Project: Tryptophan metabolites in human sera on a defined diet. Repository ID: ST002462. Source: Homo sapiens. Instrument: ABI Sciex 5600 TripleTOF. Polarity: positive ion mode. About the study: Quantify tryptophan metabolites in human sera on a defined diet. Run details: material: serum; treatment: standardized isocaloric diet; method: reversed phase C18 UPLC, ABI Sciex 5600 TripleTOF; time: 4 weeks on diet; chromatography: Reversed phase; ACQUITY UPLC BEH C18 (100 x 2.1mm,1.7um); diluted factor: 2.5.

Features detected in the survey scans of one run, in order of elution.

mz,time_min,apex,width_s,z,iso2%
209.138,7.55,2.7e2,18,-,-
279.190,7.55,2.6e2,14,-,-
203.075,7.55,2.6e2,30,-,-
277.136,7.55,2.5e2,18,-,-
110.070,7.55,2.4e2,14,-,-
279.126,7.55,2.3e2,71,-,-
281.175,7.55,1.9e2,14,-,-
430.353,7.55,1.8e2,14,-,-
138.995,7.55,1.7e2,14,-,-
187.171,7.55,1.6e2,18,-,-
351.346,7.55,1.3e2,39,-,-
158.018,7.55,1.3e2,21,-,-
206.107,7.55,1.2e2,21,-,-
193.105,7.55,1.2e2,39,-,-
149.074,7.55,1.1e2,11,-,-
172.009,7.55,5.6e1,12,-,-
208.153,7.59,4.2e2,14,-,-
351.196,7.59,3.1e2,48,-,-
55.012,7.59,2.7e2,37,-,-
158.132,7.59,2.5e2,14,-,-
279.154,7.59,8.3e1,16,-,-
123.128,7.59,7.3e1,14,-,-
191.128,7.59,6.7e1,18,-,-
141.083,7.59,5.8e1,34,-,-
139.125,7.63,6.3e2,11,-,-
186.168,7.63,6.0e2,16,-,-
169.139,7.63,5.3e2,14,-,-
362.265,7.63,4.7e2,9,-,-
265.134,7.63,4.3e2,11,-,-
98.991,7.63,3.9e2,16,-,-
243.151,7.63,3.1e2,14,-,-
236.194,7.63,3.1e2,34,-,-
257.164,7.63,2.9e2,11,-,-
129.079,7.63,2.7e2,7,-,-
161.112,7.63,1.6e2,14,-,-
367.344,7.63,1.6e2,14,-,-
239.262,7.63,1.6e2,37,-,-
143.095,7.63,1.3e2,34,-,-
253.208,7.63,1.3e2,41,-,-
109.075,7.63,9.9e1,21,-,-
